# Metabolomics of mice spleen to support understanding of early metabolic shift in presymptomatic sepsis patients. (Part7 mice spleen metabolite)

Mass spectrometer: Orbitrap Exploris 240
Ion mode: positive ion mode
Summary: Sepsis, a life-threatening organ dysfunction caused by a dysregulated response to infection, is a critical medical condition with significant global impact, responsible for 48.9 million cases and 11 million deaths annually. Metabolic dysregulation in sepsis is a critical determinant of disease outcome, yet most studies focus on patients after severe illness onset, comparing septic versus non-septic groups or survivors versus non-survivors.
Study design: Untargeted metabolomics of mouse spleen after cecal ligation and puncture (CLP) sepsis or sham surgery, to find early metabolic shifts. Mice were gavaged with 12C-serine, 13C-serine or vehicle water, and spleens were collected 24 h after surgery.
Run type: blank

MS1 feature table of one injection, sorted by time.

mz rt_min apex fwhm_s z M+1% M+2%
225.126 4.29 9.4e4 7 - - -
137.046 4.29 7.2e4 3 - - -
178.123 4.29 4.2e4 10 - - -
120.058 4.29 3.6e4 3 - - -
277.881 4.29 2.9e4 79 - - -
675.250 4.29 2.8e4 7 - - -
100.039 4.29 2.5e4 169 - - -
426.798 4.29 2.2e4 35 - - -
85.065 4.29 1.9e4 40 - - -
73.969 4.31 2.9e5 179 - - -
75.969 4.31 6.2e4 85 - - -
279.055 4.31 4.0e4 6 - - -
324.053 4.31 3.9e4 6 - - -
165.055 4.31 3.6e4 6 - - -
241.216 4.31 3.0e4 90 - - -
219.982 4.31 2.0e4 8 - - -
114.091 4.32 3.0e5 10 - - -
126.055 4.32 3.9e4 323 - - -
102.972 4.32 3.8e4 19 - - -
483.817 4.32 2.0e4 42 - - -
583.745 4.32 2.0e4 35 - - -
88.076 4.33 2.5e5 14 - - -
148.977 4.33 2.0e5 79 - - -
168.095 4.33 5.3e4 13 - - -
101.107 4.33 3.6e4 19 - - -
216.098 4.33 2.7e4 3 - - -
255.098 4.34 2.2e4 5 - - -
382.717 4.35 1.7e5 3 2 34 -
255.481 4.35 8.7e4 3 3 37 -
119.070 4.35 7.1e4 12 - - -
166.107 4.35 2.1e4 3 - - -
184.118 4.36 5.5e4 12 - - -
205.047 4.36 3.6e4 10 - - -
119.086 4.36 2.7e4 244 - - -
142.098 4.36 2.5e4 13 - - -
93.055 4.38 5.4e4 14 - - -
75.044 4.39 9.8e4 15 - - -
260.878 4.41 3.2e4 64 - - -
114.055 4.42 5.8e4 179 - - -
150.091 4.42 4.0e4 8 - - -
162.076 4.42 2.0e4 97 - - -
366.798 4.44 2.2e4 196 - - -
71.086 4.46 2.7e4 86 - - -
225.125 4.46 2.1e4 17 - - -
87.055 4.46 2.1e4 23 - - -
192.159 4.48 3.0e4 15 - - -
292.650 4.48 2.8e4 6 - - -
206.121 4.48 2.5e4 14 - - -
166.988 4.48 2.4e4 62 - - -
267.896 4.48 2.3e4 79 - - -
511.200 4.54 5.9e4 5 2 50 -
513.678 4.54 3.6e4 4 - - -
649.084 4.56 2.5e4 3 - - -
431.819 4.58 9.0e4 79 - - -
268.154 4.59 4.1e4 12 - - -
381.230 4.60 1.6e5 3 2 40 -
254.489 4.60 1.1e5 3 3 48 -
241.128 4.62 3.2e4 14 - - -
112.051 4.63 1.2e5 13 - - -
203.184 4.64 2.7e4 9 - - -
136.062 4.65 1.1e5 21 - - -
266.139 4.65 4.8e4 15 - - -
221.648 4.65 4.7e4 4 - - -
150.055 4.65 2.2e4 19 - - -
109.076 4.66 3.0e4 32 - - -
152.057 4.66 2.9e4 16 - - -
149.023 4.66 2.4e4 51 - - -
210.112 4.68 1.7e5 9 1 15 -
96.044 4.68 1.4e5 33 - - -
295.891 4.68 6.3e4 81 - - -
124.097 4.68 4.2e4 13 - - -
182.009 4.68 2.2e4 242 - - -
202.180 4.69 2.7e5 9 - - -
149.081 4.69 9.7e4 11 - - -
166.107 4.69 4.3e4 4 - - -
171.063 4.69 4.2e4 3 - - -
166.086 4.69 3.8e4 38 - - -
168.066 4.69 2.8e4 47 - - -
253.216 4.69 2.1e4 143 - - -
312.701 4.70 7.9e4 4 - - -
252.123 4.71 1.8e5 12 1 15 -
485.811 4.71 7.7e4 85 - - -
299.658 4.71 4.8e4 4 - - -
156.113 4.71 2.1e4 14 - - -
129.052 4.72 2.8e4 22 - - -
583.745 4.72 2.3e4 16 - - -
250.144 4.74 1.8e5 8 1 15 -
123.055 4.74 9.7e4 347 - - -
706.162 4.74 3.0e4 6 - - -
282.170 4.74 2.8e4 13 - - -
151.061 4.74 2.2e4 90 - - -
271.227 4.74 2.2e4 243 - - -
195.115 4.75 3.0e4 6 - - -
429.824 4.75 2.7e4 71 - - -
99.055 4.75 2.2e4 79 - - -
645.532 4.75 2.1e4 3 - - -
158.154 4.76 1.5e5 14 1 11 -
89.071 4.76 9.1e4 74 - - -
163.061 4.76 3.2e4 11 - - -
172.170 4.77 7.7e4 8 - - -
135.044 4.77 5.2e4 11 - - -
143.082 4.77 2.8e4 68 - - -
235.119 4.77 2.0e4 4 - - -
284.664 4.77 2.0e4 3 - - -
103.979 4.78 4.6e4 129 - - -
110.096 4.78 2.2e4 26 - - -
123.092 4.79 1.0e5 21 - - -
139.050 4.79 9.7e4 19 - - -
121.040 4.79 5.4e4 13 - - -
264.123 4.79 3.8e4 11 - - -
253.216 4.79 2.1e4 42 - - -
155.082 4.79 1.9e4 67 - - -
300.290 4.80 2.7e4 243 - - -
166.123 4.80 2.4e4 8 - - -
158.081 4.80 2.4e4 69 - - -
160.097 4.80 2.3e4 33 - - -
115.087 4.80 2.2e4 57 - - -
258.901 4.80 2.2e4 73 - - -
217.101 4.80 2.1e4 148 - - -
236.128 4.82 3.3e5 12 1 14 -
178.107 4.82 2.4e4 6 - - -
88.076 4.83 2.7e5 29 - - -
192.087 4.83 4.9e4 10 - - -
370.295 4.83 2.6e4 80 - - -
163.123 4.84 3.0e4 12 - - -
129.102 4.84 2.8e4 39 - - -
417.840 4.85 2.8e4 62 - - -
164.107 4.88 2.4e4 6 - - -
566.718 4.88 2.0e4 26 - - -
217.068 4.89 9.0e4 18 - - -
212.113 4.89 2.6e4 19 - - -
305.179 4.89 2.0e4 22 - - -
177.076 4.90 9.2e4 18 - - -
232.124 4.90 2.9e4 7 - - -
135.065 4.90 2.7e4 42 - - -
160.108 4.92 3.7e4 11 - - -
157.047 4.92 2.4e4 16 - - -
218.139 4.92 2.2e4 8 - - -
238.144 4.95 3.4e5 11 - - -
117.055 4.95 1.3e5 23 - - -
135.102 4.95 5.0e4 4 - - -
81.070 4.95 4.6e4 7 - - -
178.123 4.96 1.3e5 11 - - -
582.336 4.96 5.0e4 3 - - -
169.097 4.96 2.8e4 139 - - -
168.102 4.97 4.0e4 14 - - -
495.741 4.97 2.6e4 59 - - -
280.154 4.97 2.5e4 21 - - -
74.060 4.98 2.5e5 64 - - -
149.961 4.98 9.4e4 145 - - -
224.143 4.98 1.9e4 6 - - -
159.013 5.00 1.1e5 113 - - -
240.650 5.00 6.5e4 3 - - -
166.072 5.00 2.4e4 17 - - -
156.138 5.01 3.6e4 17 - - -
577.708 5.01 2.2e4 77 - - -
98.079 5.02 2.2e4 29 - - -
129.054 5.03 2.2e4 26 - - -
282.170 5.04 5.5e4 7 1 32 -
199.128 5.06 6.6e4 3 - - -
167.972 5.06 3.4e4 42 - - -
499.828 5.06 2.8e4 59 - - -
181.107 5.07 4.3e4 13 - - -
187.096 5.08 2.1e4 25 - - -
224.122 5.10 1.2e5 25 1 15 -
261.073 5.10 3.3e4 24 - - -
160.990 5.12 2.3e4 5 - - -
98.060 5.13 3.7e4 51 - - -
120.081 5.13 2.0e4 97 - - -
149.074 5.13 2.0e4 8 - - -
136.953 5.14 2.0e4 51 - - -
173.078 5.15 1.2e5 11 - - -
168.123 5.15 1.1e5 10 - - -
297.062 5.16 2.6e4 4 - - -
212.149 5.18 2.8e4 4 - - -
129.055 5.18 2.8e4 10 - - -
217.106 5.18 2.5e4 4 - - -
187.155 5.19 5.0e4 6 - - -
182.058 5.19 2.6e4 8 - - -
236.128 5.20 2.9e5 9 1 17 -
99.044 5.21 2.1e5 4 - - -
71.049 5.21 4.5e4 5 - - -
481.818 5.21 3.1e4 84 - - -
243.123 5.21 2.2e4 217 - - -
186.149 5.21 2.2e4 11 - - -
90.063 5.21 2.1e4 10 - - -
532.710 5.21 2.1e4 18 - - -
431.778 5.23 3.2e4 79 - - -
122.974 5.25 3.2e4 64 - - -
206.102 5.26 2.2e4 7 - - -
264.159 5.27 5.8e4 4 - - -
294.920 5.27 3.3e4 154 - - -
165.031 5.28 3.0e5 8 1 6 -
113.071 5.28 3.5e4 85 - - -
127.016 5.28 3.0e4 7 - - -
386.780 5.28 2.5e4 46 - - -
240.144 5.29 1.3e5 7 - - -
131.070 5.29 1.2e5 9 - - -
152.057 5.31 1.1e5 6 - - -
308.936 5.31 2.9e4 57 - - -
